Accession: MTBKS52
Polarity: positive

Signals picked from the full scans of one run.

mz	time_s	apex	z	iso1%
583.592	964	7.5e1	-	-
525.510	964	8.1e1	-	-
637.641	965	7.1e1	-	-
712.689	965	4.8e1	-	-
670.599	965	4.3e1	-	-
504.451	965	3.4e1	-	-
656.612	966	7.4e1	-	-
223.990	966	6.2e1	-	-
113.016	966	4.3e1	-	-
703.687	966	2.9e1	-	-
675.614	966	3.4e1	-	-
535.502	967	6.1e1	-	-
186.981	968	7.3e1	-	-
555.556	968	6.9e1	-	-
647.636	968	6.6e1	-	-
626.640	968	6.1e1	-	-
103.959	968	3.8e1	-	-
667.660	969	3.6e1	-	-
504.476	969	2.7e1	-	-
512.521	969	7.9e1	-	-
549.510	970	6.4e1	-	-
110.018	970	5.9e1	-	-
673.703	970	3.3e1	-	-
478.439	970	2.6e1	-	-
581.586	970	8.4e1	-	-
517.460	970	2.0e1	-	-
143.963	971	5.9e1	-	-
514.506	971	3.8e1	-	-
226.953	971	8.3e1	-	-
679.737	971	3.6e1	-	-
112.516	971	3.1e1	-	-
605.572	972	7.8e1	-	-
520.487	972	7.9e1	-	-
102.087	973	3.4e1	-	-
643.603	973	5.4e1	-	-
146.974	973	3.4e1	-	-
563.523	974	6.4e1	-	-
689.682	974	4.0e1	-	-
724.745	974	2.6e1	-	-
498.493	974	7.0e1	-	-
640.627	974	5.7e1	-	-
509.472	974	4.8e1	-	-
110.021	975	4.9e1	-	-
698.625	975	3.2e1	-	-
182.984	975	6.8e1	-	-
614.569	976	6.8e1	-	-
533.461	976	4.2e1	-	-
531.396	976	2.9e1	-	-
681.700	976	3.2e1	-	-
508.490	977	7.4e1	-	-
464.420	977	2.9e1	-	-
434.310	977	2.8e1	-	-
543.439	977	2.5e1	-	-
158.966	977	7.1e1	-	-
720.721	977	3.2e1	-	-
103.959	977	3.0e1	-	-
115.090	977	2.4e1	-	-
113.020	977	2.3e1	-	-
619.589	978	8.4e1	-	-
623.628	978	7.2e1	-	-
656.630	978	6.0e1	-	-
672.625	979	6.6e1	-	-
186.988	979	5.3e1	-	-
541.538	979	4.8e1	-	-
498.507	979	6.4e1	-	-
696.650	979	3.8e1	-	-
679.684	980	3.8e1	-	-
111.521	980	3.1e1	-	-
110.017	980	4.1e1	-	-
676.673	981	8.1e1	-	-
103.953	981	2.4e1	-	-
482.460	981	5.5e1	-	-
143.959	982	4.2e1	-	-
563.529	982	7.7e1	-	-
637.643	982	6.6e1	-	-
112.515	982	2.7e1	-	-
631.608	983	5.2e1	-	-
587.521	983	4.6e1	-	-
549.496	983	6.2e1	-	-
100.509	983	3.0e1	-	-
141.002	984	2.8e1	-	-
615.538	984	3.2e1	-	-
110.025	984	3.2e1	-	-
683.651	984	2.1e1	-	-
146.984	985	8.1e1	-	-
686.671	985	5.5e1	-	-
143.965	985	3.5e1	-	-
551.537	985	7.4e1	-	-
530.447	985	3.2e1	-	-
139.993	985	2.7e1	-	-
706.773	986	2.5e1	-	-
591.571	986	6.9e1	-	-
647.625	986	6.1e1	-	-
487.353	986	4.6e1	-	-
656.601	986	4.5e1	-	-
614.563	987	6.7e1	-	-
532.467	987	4.4e1	-	-
677.680	987	4.1e1	-	-
406.328	988	8.1e1	-	-
102.078	988	3.0e1	-	-
575.398	988	2.6e1	-	-
485.346	988	2.2e1	-	-
700.675	989	4.0e1	-	-
397.328	989	7.7e1	-	-
496.487	989	6.3e1	-	-
553.564	989	6.1e1	-	-
514.523	990	3.6e1	-	-
502.438	990	1.9e1	-	-
689.560	990	1.8e1	-	-
678.689	990	7.6e1	-	-
539.525	990	6.0e1	-	-
146.983	990	5.9e1	-	-
186.988	990	4.1e1	-	-
112.015	991	7.6e1	-	-
182.983	991	4.2e1	-	-
689.691	991	3.6e1	-	-
717.685	991	2.9e1	-	-
158.970	991	8.1e1	-	-
619.593	991	6.3e1	-	-
587.552	991	3.6e1	-	-
522.498	992	7.9e1	-	-
672.623	992	5.7e1	-	-
716.693	992	4.0e1	-	-
112.019	992	6.2e1	-	-
686.668	992	5.8e1	-	-
653.663	992	4.5e1	-	-
720.771	992	2.4e1	-	-
614.566	993	6.4e1	-	-
563.546	993	5.8e1	-	-
547.473	993	4.4e1	-	-
714.668	993	3.1e1	-	-
510.503	994	7.3e1	-	-
531.438	994	5.1e1	-	-
443.337	994	4.1e1	-	-
736.783	994	1.8e1	-	-
265.966	995	7.8e1	-	-
664.653	995	7.2e1	-	-
589.556	995	6.3e1	-	-
530.472	995	5.1e1	-	-
716.702	995	4.7e1	-	-
110.021	995	1.9e1	-	-
704.671	995	4.3e1	-	-
633.620	996	7.1e1	-	-
577.556	996	6.0e1	-	-
680.690	996	5.3e1	-	-
625.536	996	2.2e1	-	-
579.574	996	6.8e1	-	-
703.684	996	3.2e1	-	-
136.023	996	1.8e1	-	-
565.538	997	7.0e1	-	-
655.583	997	2.2e1	-	-
524.497	997	6.7e1	-	-
558.500	997	4.8e1	-	-
129.992	997	4.4e1	-	-
498.502	998	6.2e1	-	-
700.683	998	5.1e1	-	-
547.482	998	4.2e1	-	-
528.551	998	3.9e1	-	-
694.714	998	3.0e1	-	-
692.707	998	5.1e1	-	-
651.645	998	4.8e1	-	-
600.539	999	5.6e1	-	-
805.575	999	6.3e1	-	-
586.532	1000	5.1e1	-	-
487.368	1000	5.0e1	-	-
615.552	1000	3.0e1	-	-
637.634	1001	7.3e1	-	-
784.552	1001	2.9e1	-	-
741.882	1002	1.8e1	-	-
609.613	1002	7.8e1	-	-
628.568	1002	6.4e1	-	-
506.476	1002	5.3e1	-	-
583.580	1003	6.2e1	-	-
690.683	1003	5.8e1	-	-
471.329	1003	2.7e1	-	-
512.520	1004	7.5e1	-	-
649.639	1004	5.5e1	-	-
149.934	1004	1.8e1	-	-
543.425	1005	2.2e1	-	-
572.518	1005	5.3e1	-	-
629.579	1005	3.7e1	-	-
401.945	1005	3.0e1	-	-
485.351	1005	2.1e1	-	-
362.929	1006	5.7e1	-	-
631.602	1006	5.2e1	-	-
537.906	1006	2.9e1	-	-
702.899	1006	2.9e1	-	-
717.726	1006	2.2e1	-	-
170.095	1006	1.4e1	-	-
394.307	1007	3.7e1	-	-
520.486	1007	7.3e1	-	-
546.507	1007	6.9e1	-	-
642.606	1008	6.6e1	-	-
471.341	1008	2.8e1	-	-
414.266	1008	7.7e1	-	-
506.470	1008	4.7e1	-	-
129.993	1008	3.8e1	-	-
601.556	1008	3.6e1	-	-
658.625	1009	8.1e1	-	-
692.689	1009	5.9e1	-	-
